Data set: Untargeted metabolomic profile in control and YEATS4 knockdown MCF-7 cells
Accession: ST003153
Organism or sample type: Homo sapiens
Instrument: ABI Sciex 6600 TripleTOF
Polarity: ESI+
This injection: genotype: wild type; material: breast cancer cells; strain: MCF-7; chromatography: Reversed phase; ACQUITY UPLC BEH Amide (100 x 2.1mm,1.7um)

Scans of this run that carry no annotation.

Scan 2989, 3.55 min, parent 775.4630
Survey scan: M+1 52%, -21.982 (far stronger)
159.845   25
172.848   25
174.035   25
184.089   25
193.991   25
236.913   25
237.833   25
240.821   25
242.170   25
254.833   25
259.165   25
443.121   50
617.746   50
638.381   50
652.405   50
666.462   50
697.490   50
775.461   100

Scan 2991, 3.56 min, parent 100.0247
41.029   25
42.039   25
44.015   25
46.929   21
50.063   21
54.990   21
55.949   25
56.965   21
58.031   50
58.996   50
65.045   21
67.044   50
68.063   21
69.033   25
71.952   100
80.049   25
83.087   25
91.099   25

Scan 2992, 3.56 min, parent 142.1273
40.991   43
42.032   50
43.025   43
44.012   43
52.073   43
53.044   43
54.053   43
55.055   100
56.983   50
58.035   100
59.057   50
67.042   50
68.051   50
72.080   50
82.020   50
83.000   50
84.086   50
100.975   50

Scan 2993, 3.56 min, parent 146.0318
42.038   1
57.989   7
58.996   100
72.082   1
86.992   13
100.024   52
105.001   3

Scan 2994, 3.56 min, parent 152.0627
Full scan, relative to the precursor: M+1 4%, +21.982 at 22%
43.030   5
55.029   9
80.025   6
82.043   7
93.011   3
107.036   5
109.052   5
110.038   46
134.049   3
135.035   100
152.061   14

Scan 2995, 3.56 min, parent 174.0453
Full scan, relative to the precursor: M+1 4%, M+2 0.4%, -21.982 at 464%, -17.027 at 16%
42.033   8
55.031   23
71.074   8
82.043   8
83.089   8
86.095   8
94.064   8
95.063   8
96.047   15
104.041   8
107.041   8
109.055   15
110.038   75
112.048   8
130.066   31
134.049   15
135.032   100
152.059   23

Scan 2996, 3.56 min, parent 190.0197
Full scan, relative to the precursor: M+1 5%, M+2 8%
42.034   43
59.062   50
78.005   50
82.071   43
83.052   43
107.083   50
118.068   100
130.071   50
133.129   43
134.057   50
145.081   50
146.061   50
150.029   50
155.066   100
156.080   50
159.063   50
172.064   100
173.079   100

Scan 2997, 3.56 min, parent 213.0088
40.990   21
46.923   25
69.933   21
70.066   25
72.047   21
72.946   21
74.086   25
82.003   25
109.091   25
112.927   100
126.925   21
127.991   21
128.148   50
130.936   21
152.059   50
154.116   25
161.940   25
197.112   50

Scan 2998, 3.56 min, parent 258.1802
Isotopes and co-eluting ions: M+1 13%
41.042   4
54.984   4
57.036   2
60.082   6
62.075   2
69.072   6
71.957   2
73.063   2
77.020   2
85.030   100
86.978   2
97.066   2
98.978   77
99.986   2
104.862   2
126.071   28
154.934   6
172.955   4

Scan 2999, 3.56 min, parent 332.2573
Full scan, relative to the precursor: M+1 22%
60.080   16
74.975   16
85.030   100
86.099   33
91.044   16
98.978   66
126.066   49
145.077   16
153.128   16
157.960   16
159.036   49
173.129   16
204.914   16
207.046   16
253.981   33
255.183   16
257.933   16
276.133   16

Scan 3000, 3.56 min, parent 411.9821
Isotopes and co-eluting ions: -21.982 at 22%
78.942   33
98.109   33
184.080   33
269.213   29
269.954   33
272.080   29
272.196   29
273.752   29
273.947   29
277.096   29
280.751   29
285.924   29
287.969   33
297.076   33
305.971   100
333.156   67
340.916   33
351.976   33

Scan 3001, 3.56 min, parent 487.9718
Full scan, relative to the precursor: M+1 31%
74.955   50
248.774   50
260.193   50
311.684   43
314.778   43
319.852   43
321.929   43
322.840   50
329.161   50
341.243   50
362.096   50
367.903   50
371.920   50
381.955   100
402.832   50
403.081   50
406.383   50
460.440   50

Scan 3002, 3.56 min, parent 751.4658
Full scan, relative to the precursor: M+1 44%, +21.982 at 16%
86.092   9
127.994   9
157.163   9
172.010   9
184.078   36
204.203   9
258.067   9
352.047   9
353.245   9
366.236   9
418.766   9
422.680   9
425.905   9
577.291   9
630.675   9
673.475   18
707.492   18
751.476   100

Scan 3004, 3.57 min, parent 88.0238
41.005   50
42.031   43
43.020   50
44.016   43
44.982   43
46.066   100
46.996   43
48.972   50
49.916   43
51.896   43
54.034   43
55.983   43
57.986   50
59.002   100
60.005   43
61.014   43
70.069   50
88.020   50

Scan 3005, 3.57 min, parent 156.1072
41.042   12
42.034   25
44.054   12
55.056   12
56.050   25
56.964   37
58.067   25
66.037   12
67.054   12
68.049   12
82.057   25
83.062   37
84.080   37
88.040   37
93.046   25
96.085   25
110.072   100
114.069   25

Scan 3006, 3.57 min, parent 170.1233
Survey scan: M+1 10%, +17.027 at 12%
41.041   67
44.051   33
55.055   100
56.050   33
67.054   67
68.054   100
70.067   67
79.059   67
81.079   67
83.066   67
91.057   67
92.052   67
93.061   67
96.067   67
98.096   67
110.075   67
124.092   67
134.068   67

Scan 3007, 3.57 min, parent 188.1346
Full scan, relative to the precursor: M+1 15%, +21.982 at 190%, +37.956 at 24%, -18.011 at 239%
44.017   17
55.053   86
56.050   17
57.073   35
67.055   35
72.082   26
79.056   65
81.073   44
82.066   17
83.089   100
86.062   26
93.072   26
97.103   35
100.116   35
107.095   17
109.104   17
124.116   35
125.101   26

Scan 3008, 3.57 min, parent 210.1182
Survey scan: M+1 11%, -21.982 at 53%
41.043   4
42.037   7
57.034   4
59.062   100
70.067   11
83.087   4
87.047   4
88.079   7
93.073   4
106.095   11
112.052   4
115.855   4
118.088   4
137.053   4
138.093   4
146.103   4
152.057   7
165.058   4

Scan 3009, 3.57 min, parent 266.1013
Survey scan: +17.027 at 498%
59.062   7
70.069   5
71.013   5
82.029   12
83.035   7
112.041   5
113.040   5
136.064   100
137.066   20
148.066   38
149.070   5
150.060   19
159.084   5
178.077   7
179.082   7
207.117   5
218.093   5
248.084   5

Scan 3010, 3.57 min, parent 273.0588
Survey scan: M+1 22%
83.085   25
85.034   100
86.102   25
98.973   75
104.075   25
121.035   25
122.082   50
136.066   25
137.062   25
140.040   25
152.060   50
166.948   25
172.915   25
176.076   25
183.017   25
188.105   25
190.913   50
208.921   25

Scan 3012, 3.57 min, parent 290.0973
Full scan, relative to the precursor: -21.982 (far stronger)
82.031   5
97.023   5
98.979   9
101.027   5
119.032   5
122.071   5
124.086   5
136.066   100
148.061   5
152.059   5
174.044   23
177.071   9
178.072   5
217.092   5
218.127   5
228.138   5
230.095   5
242.251   9

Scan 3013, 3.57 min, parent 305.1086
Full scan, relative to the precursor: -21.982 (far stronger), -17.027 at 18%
46.066   50
74.090   50
98.978   50
112.119   50
120.060   50
136.038   50
146.926   50
178.898   100
191.221   50
196.022   43
196.922   43
214.956   50
225.085   50
256.968   50
261.948   50
270.069   50
287.101   50
288.079   50

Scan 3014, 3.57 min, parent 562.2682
223.969   17
263.214   17
266.799   17
280.002   17
282.758   17
349.767   15
353.987   15
354.821   15
361.144   15
398.772   17
441.988   17
457.212   100
475.246   86
481.707   17
488.573   17
498.435   17
502.069   17
519.974   17

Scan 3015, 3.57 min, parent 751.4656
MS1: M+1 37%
102.866   25
184.081   100
393.382   25
447.771   25
457.230   50
463.445   21
465.962   25
475.249   25
488.458   25
522.271   21
524.052   21
631.864   25
664.413   25
673.493   50
691.830   25
692.632   25
707.472   50
728.822   25

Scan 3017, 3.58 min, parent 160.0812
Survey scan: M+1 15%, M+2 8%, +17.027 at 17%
55.991   40
72.086   20
77.040   40
85.008   20
86.004   20
91.057   20
95.066   20
98.979   40
105.081   20
114.045   20
115.059   80
116.049   20
117.064   100
128.962   20
132.085   60
133.056   40
142.071   40
160.083   40

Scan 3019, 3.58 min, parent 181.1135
54.986   6
71.953   4
98.978   100

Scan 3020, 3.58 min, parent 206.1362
54.987   7
57.070   4
58.979   2
59.993   2
71.953   9
72.879   2
83.003   26
95.063   2
98.979   100
100.033   2
101.010   7
106.965   4
111.007   24
124.026   9
132.064   2
133.050   2
139.014   4
150.072   9

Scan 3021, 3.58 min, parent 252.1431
43.019   9
55.023   5
56.964   40
59.051   9
70.067   9
75.058   9
82.999   5
83.979   5
98.064   5
99.057   14
100.991   99
107.090   9
109.079   18
110.979   9
128.990   100
155.126   18
179.086   9
193.140   9

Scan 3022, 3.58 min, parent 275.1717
56.964   40
81.049   20
88.059   20
93.072   20
98.982   40
111.028   20
128.994   40
150.029   20
152.062   100
154.125   20
156.962   20
172.014   17
184.946   20
210.089   20
214.963   20
252.179   40
256.937   20
269.310   20

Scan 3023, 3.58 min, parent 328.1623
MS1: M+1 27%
42.037   5
43.031   5
59.063   11
60.058   21
70.067   11
82.077   5
98.982   16
112.927   5
115.044   11
135.031   11
152.062   57
154.933   16
160.080   57
196.946   16
198.969   30
214.960   100
226.961   11
286.985   11
